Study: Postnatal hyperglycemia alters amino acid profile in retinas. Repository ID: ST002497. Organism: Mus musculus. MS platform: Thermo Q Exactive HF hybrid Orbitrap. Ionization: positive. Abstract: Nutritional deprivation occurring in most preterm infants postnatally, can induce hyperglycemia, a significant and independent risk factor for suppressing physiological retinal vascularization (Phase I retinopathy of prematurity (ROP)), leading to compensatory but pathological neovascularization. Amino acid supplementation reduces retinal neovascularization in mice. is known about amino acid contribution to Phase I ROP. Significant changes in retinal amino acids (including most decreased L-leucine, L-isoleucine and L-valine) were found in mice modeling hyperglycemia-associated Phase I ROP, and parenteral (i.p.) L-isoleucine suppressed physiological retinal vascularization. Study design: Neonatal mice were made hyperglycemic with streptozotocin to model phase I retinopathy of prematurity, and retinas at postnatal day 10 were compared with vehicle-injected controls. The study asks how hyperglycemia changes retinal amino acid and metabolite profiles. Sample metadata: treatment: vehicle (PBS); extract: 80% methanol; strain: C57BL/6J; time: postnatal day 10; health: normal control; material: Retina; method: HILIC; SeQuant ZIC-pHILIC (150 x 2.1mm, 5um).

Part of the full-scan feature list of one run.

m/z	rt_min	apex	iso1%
70.076	9.24	2.2e5	-
651.271	9.24	1.0e5	-
163.053	9.24	9.8e4	-
116.417	9.24	8.4e4	-
819.300	9.24	8.0e4	-
192.074	9.24	7.8e4	-
152.070	9.24	7.0e4	-
226.192	9.24	6.4e4	-
306.177	9.24	4.9e4	-
243.161	9.24	4.9e4	-
88.356	9.24	4.5e4	-
160.034	9.27	1.8e5	-
115.728	9.27	1.2e5	-
163.111	9.27	9.8e4	-
380.148	9.27	9.5e4	-
628.318	9.27	5.4e4	-
245.161	9.27	5.0e4	-
305.983	9.27	4.6e4	-
138.052	9.29	4.6e5	-
70.055	9.29	2.0e5	-
253.115	9.29	7.0e4	-
124.089	9.31	2.1e5	-
219.019	9.31	1.9e5	-
115.725	9.31	1.5e5	-
116.418	9.31	1.4e5	-
70.077	9.31	1.1e5	-
509.137	9.31	7.8e4	-
221.017	9.31	6.0e4	-
242.152	9.31	3.8e4	-
116.002	9.33	4.7e5	-
211.105	9.36	3.8e5	-
158.092	9.36	2.5e5	-
126.066	9.36	2.0e5	-
230.113	9.36	7.6e4	-
319.126	9.36	5.5e4	-
703.838	9.36	5.0e4	-
487.155	9.36	5.0e4	-
116.139	9.38	4.6e5	-
297.144	9.38	1.0e5	-
284.135	9.38	6.7e4	-
437.132	9.38	5.9e4	-
174.149	9.38	5.8e4	-
162.984	9.38	5.0e4	-
320.243	9.38	4.5e4	-
186.937	9.38	4.1e4	-
227.079	9.38	3.9e4	-
190.107	9.41	2.1e5	-
252.144	9.41	1.8e5	-
465.173	9.41	7.4e4	-
632.156	9.41	5.3e4	-
240.107	9.41	5.0e4	-
110.072	9.41	4.8e4	-
267.137	9.41	4.5e4	-
224.058	9.41	4.3e4	-
250.051	9.44	2.1e5	-
156.076	9.44	1.2e5	-
125.071	9.44	1.1e5	-
226.079	9.44	8.7e4	-
126.103	9.44	7.6e4	-
304.096	9.44	7.2e4	-
192.086	9.44	4.3e4	-
252.095	9.44	4.0e4	-
199.069	9.44	3.9e4	-
329.004	9.44	3.7e4	-
121.065	9.46	2.8e5	-
162.075	9.46	2.2e5	-
385.137	9.46	2.0e5	23
236.072	9.46	1.3e5	-
136.046	9.46	1.2e5	-
165.017	9.46	1.1e5	-
183.039	9.46	9.7e4	-
219.133	9.46	9.5e4	-
192.059	9.46	7.5e4	-
97.077	9.46	5.7e4	-
233.914	9.46	5.5e4	-
385.219	9.46	4.8e4	-
74.061	9.46	4.0e4	-
194.045	9.49	4.1e5	-
183.078	9.49	3.5e5	12
393.169	9.49	2.0e5	-
130.068	9.49	2.0e5	-
134.060	9.49	1.7e5	-
164.070	9.49	1.4e5	-
298.114	9.49	1.2e5	-
137.060	9.49	1.2e5	-
373.182	9.49	1.1e5	-
260.058	9.49	1.1e5	-
171.089	9.49	9.0e4	-
206.081	9.49	8.2e4	-
173.081	9.49	7.0e4	-
107.049	9.49	6.3e4	-
276.066	9.49	6.3e4	-
96.069	9.49	5.6e4	-
204.098	9.49	3.9e4	-
181.403	9.49	3.8e4	-
223.107	9.51	3.1e5	-
143.081	9.51	2.8e5	-
100.113	9.51	1.5e5	-
156.075	9.51	9.1e4	-
98.078	9.51	7.6e4	-
194.112	9.51	5.5e4	-
235.128	9.51	4.7e4	-
109.065	9.51	4.6e4	-
252.077	9.51	3.8e4	-
407.118	9.51	3.7e4	-
214.090	9.53	4.2e5	-
243.095	9.53	1.8e5	15
136.104	9.53	1.4e5	-
165.093	9.53	1.4e5	-
127.076	9.53	1.1e5	-
221.113	9.53	9.7e4	-
429.101	9.53	9.4e4	-
103.055	9.53	8.9e4	-
230.096	9.53	7.3e4	-
582.176	9.53	6.2e4	-
220.071	9.53	6.0e4	-
106.066	9.53	5.0e4	-
395.164	9.53	4.6e4	-
160.108	9.53	4.4e4	-
274.092	9.53	3.9e4	-
124.087	9.55	2.4e5	-
231.145	9.55	1.8e5	-
247.128	9.55	1.3e5	-
175.058	9.55	1.2e5	-
291.069	9.55	1.2e5	-
168.077	9.55	9.6e4	-
165.015	9.55	7.6e4	-
302.081	9.55	7.0e4	-
214.099	9.55	6.8e4	-
220.037	9.55	6.5e4	-
228.232	9.55	5.7e4	-
177.087	9.55	5.0e4	-
140.038	9.55	4.6e4	-
186.076	9.55	4.4e4	-
419.315	9.55	4.0e4	-
333.130	9.55	3.7e4	-
100.076	9.57	3.6e5	-
369.213	9.57	1.9e5	17
190.143	9.57	1.9e5	-
243.108	9.57	1.6e5	-
277.085	9.57	9.2e4	-
128.071	9.57	8.5e4	-
364.269	9.57	6.6e4	-
234.982	9.57	3.8e4	-
161.092	9.60	4.0e5	-
204.086	9.60	2.0e5	-
88.076	9.60	1.7e5	-
181.008	9.60	1.4e5	-
227.048	9.60	8.4e4	-
99.056	9.60	4.9e4	-
168.063	9.62	1.2e5	-
193.095	9.62	1.1e5	-
220.118	9.62	9.7e4	-
105.043	9.62	9.6e4	-
225.071	9.62	7.5e4	-
146.049	9.62	6.2e4	-
213.094	9.62	3.9e4	-
334.139	9.64	2.0e5	-
347.094	9.64	1.2e5	-
248.027	9.64	1.2e5	-
166.086	9.64	7.9e4	-
146.092	9.64	7.8e4	-
164.066	9.64	7.0e4	-
155.154	9.67	2.0e5	-
162.261	9.69	3.8e5	-
162.135	9.69	2.7e5	-
161.967	9.69	1.8e5	-
150.077	9.69	1.8e5	-
162.225	9.69	1.6e5	-
162.256	9.69	1.5e5	-
162.068	9.69	1.5e5	-
162.159	9.69	1.5e5	-
162.258	9.69	1.0e5	-
161.987	9.69	1.0e5	-
162.168	9.69	9.8e4	-
628.322	9.69	7.5e4	-
279.248	9.69	7.5e4	-
115.402	9.69	6.7e4	-
88.356	9.69	5.7e4	-
162.137	9.71	2.7e5	-
371.113	9.71	2.3e5	-
222.797	9.71	2.0e5	-
904.762	9.71	1.0e5	-
161.925	9.71	1.0e5	-
353.427	9.71	7.3e4	-
100.528	9.71	5.7e4	-
78.267	9.71	5.6e4	-
161.547	9.73	1.7e5	-
180.044	9.73	1.4e5	-
628.310	9.73	8.4e4	-
353.423	9.73	8.2e4	-
235.913	9.73	8.2e4	-
157.077	9.73	8.1e4	-
260.074	9.73	6.3e4	-
88.356	9.73	5.2e4	-
161.542	9.76	2.9e5	-
162.685	9.76	2.7e5	-
85.029	9.76	1.9e5	-
162.681	9.76	1.8e5	-
144.065	9.76	1.7e5	-
161.546	9.76	1.7e5	-
162.362	9.76	1.7e5	-
323.217	9.76	1.4e5	-
283.116	9.76	9.4e4	-
904.780	9.76	8.0e4	-
100.529	9.76	6.8e4	-
115.404	9.76	6.7e4	-
69.812	9.76	4.9e4	-
161.130	9.78	1.9e5	-
161.862	9.78	1.4e5	-
279.251	9.78	8.9e4	-
461.622	9.78	8.3e4	-
133.841	9.78	7.6e4	-
226.192	9.78	7.0e4	-
244.079	9.78	7.0e4	-
269.039	9.81	4.6e5	-
128.954	9.81	2.7e5	-
220.064	9.81	1.9e5	-
279.118	9.81	1.7e5	-
291.021	9.81	1.7e5	-
97.992	9.81	1.5e5	-
147.115	9.81	1.2e5	-
101.060	9.81	9.7e4	-
133.840	9.81	7.8e4	-
162.226	9.83	2.0e5	-
162.298	9.83	9.8e4	-
419.315	9.83	6.1e4	-
147.984	9.83	4.2e4	-
146.086	9.85	3.8e5	-
144.102	9.85	2.4e5	-
190.107	9.85	9.6e4	-
429.092	9.85	7.8e4	-
137.984	9.85	6.0e4	-
176.092	9.87	2.1e5	-
162.090	9.87	1.7e5	-
277.089	9.87	1.6e5	-
338.341	9.87	1.4e5	-
148.097	9.87	9.7e4	-
87.045	9.87	8.6e4	-
332.075	9.87	7.3e4	-
148.124	9.87	6.1e4	-
574.095	9.87	6.0e4	-
385.267	9.87	6.0e4	-
146.165	9.87	5.6e4	-
241.154	9.87	4.3e4	-
203.102	9.89	4.7e5	-
596.217	9.89	4.4e5	26
130.967	9.89	5.9e4	-
136.062	9.91	2.0e5	-
129.066	9.91	1.6e5	-
201.016	9.91	1.2e5	-
254.069	9.91	1.1e5	-
190.118	9.91	1.0e5	-
197.089	9.91	8.3e4	-
194.084	9.91	5.4e4	-
134.027	9.91	4.3e4	-
213.123	9.94	3.5e5	10
188.035	9.94	2.7e5	-
270.119	9.94	1.4e5	-
357.213	9.94	1.1e5	-
366.071	9.94	8.5e4	-
194.049	9.94	7.4e4	-
180.086	9.94	7.1e4	-
372.083	9.94	6.3e4	-
88.022	9.94	5.4e4	-
343.234	9.94	5.0e4	-
222.998	9.94	4.5e4	-
111.056	9.94	4.3e4	-
182.048	9.94	4.2e4	-
344.088	9.97	4.0e5	10
147.076	9.97	1.4e5	-
283.041	9.97	1.3e5	-
350.101	9.97	9.4e4	-
304.096	9.97	9.0e4	-
149.027	9.97	5.8e4	-
198.097	9.97	5.1e4	-
89.035	9.97	4.6e4	-
291.155	9.97	4.2e4	-
160.108	9.99	2.4e5	-
131.082	9.99	6.8e4	-
212.038	9.99	6.1e4	-
207.080	10.01	5.3e4	-
147.022	10.03	1.0e5	-
204.098	10.06	2.5e5	7
199.180	10.06	2.4e5	-
246.108	10.06	1.4e5	9
104.090	10.06	8.9e4	-
104.052	10.06	7.9e4	-
212.150	10.06	5.1e4	-
212.064	10.06	4.7e4	-
80.949	10.08	1.8e5	-
190.082	10.08	9.0e4	-
248.113	10.10	2.0e5	10
206.048	10.10	1.0e5	-
82.946	10.10	5.3e4	-
275.135	10.12	1.2e5	9
349.117	10.12	1.1e5	12
185.053	10.12	5.7e4	-
453.123	10.12	4.4e4	-
330.129	10.15	6.7e4	-
169.133	10.17	1.1e5	-
163.071	10.17	8.5e4	-
429.208	10.17	4.9e4	-
384.150	10.19	4.4e5	12
314.084	10.19	3.6e5	9
292.102	10.19	3.0e5	10
230.113	10.19	2.7e5	8
114.092	10.19	2.1e5	-
204.087	10.19	1.6e5	8
210.061	10.19	1.5e5	7
431.141	10.19	1.4e5	16
401.177	10.19	9.6e4	13
198.010	10.19	8.0e4	-
138.055	10.19	4.3e4	-
366.139	10.19	4.1e4	-
272.134	10.19	4.0e4	-
337.160	10.19	3.8e4	-
269.088	10.22	2.2e5	8
204.123	10.22	2.0e5	-
268.104	10.22	1.5e5	-
112.051	10.22	1.1e5	-
222.097	10.22	9.2e4	-
713.067	10.22	8.8e4	-
715.064	10.22	7.5e4	-
711.070	10.22	7.2e4	-
146.081	10.22	6.5e4	-
309.129	10.22	6.3e4	-
709.073	10.22	4.1e4	-
156.984	10.22	3.8e4	-
168.077	10.24	2.8e5	5
178.071	10.24	8.4e4	-
184.073	10.27	1.1e5	-
185.165	10.29	3.4e5	8
176.078	10.29	1.5e5	-
200.113	10.29	9.8e4	-
230.096	10.29	6.3e4	-
129.055	10.29	6.2e4	-
165.076	10.29	6.0e4	-
203.139	10.29	4.9e4	-
717.062	10.29	4.4e4	-
304.086	10.29	4.4e4	-
290.134	10.31	4.5e5	10
212.175	10.31	4.2e5	10
181.033	10.31	3.1e5	-
447.220	10.31	1.1e5	17
238.992	10.31	9.0e4	-
225.071	10.31	8.8e4	-
170.042	10.31	7.7e4	-
265.085	10.31	6.6e4	-
441.155	10.31	4.0e4	-
332.095	10.34	2.9e5	12
90.040	10.34	1.1e5	-
257.589	10.34	9.4e4	15
309.042	10.34	4.8e4	-
177.087	10.34	4.5e4	-
220.063	10.34	3.7e4	-
203.015	10.36	2.1e5	-
193.082	10.36	3.9e4	-
188.066	10.38	5.4e4	-
354.077	10.38	4.8e4	-
283.041	10.40	1.2e5	10
104.052	10.40	1.0e5	-
317.193	10.40	5.9e4	-
176.128	10.43	3.8e5	6
233.106	10.43	3.0e5	-
104.090	10.43	1.4e5	-
188.103	10.43	6.9e4	-
258.064	10.43	6.8e4	-
204.032	10.43	6.8e4	-
250.051	10.43	4.3e4	-
90.040	10.45	1.2e5	-
286.139	10.45	1.1e5	14
148.097	10.45	1.0e5	-
256.030	10.45	4.1e4	-
132.102	10.47	1.5e5	-
97.992	10.47	1.4e5	-
90.071	10.47	1.1e5	-
666.133	10.47	6.1e4	26
315.158	10.47	5.5e4	-
333.569	10.47	3.8e4	-
170.165	10.50	4.3e5	-
346.124	10.50	8.1e4	-
368.106	10.50	4.8e4	-
176.091	10.50	3.9e4	-
241.029	10.54	5.1e4	-
128.954	10.57	2.5e5	-
114.055	10.57	1.9e5	-
233.063	10.57	8.3e4	-
219.047	10.57	7.2e4	-
235.080	10.57	6.5e4	-
137.984	10.57	4.9e4	-
291.069	10.57	4.8e4	-
164.067	10.57	3.9e4	-
113.108	10.59	4.3e5	5
192.050	10.59	3.3e5	6
122.081	10.59	2.2e5	-
213.084	10.59	1.9e5	-
242.132	10.59	6.9e4	-
208.064	10.59	5.2e4	-
236.149	10.59	4.8e4	-
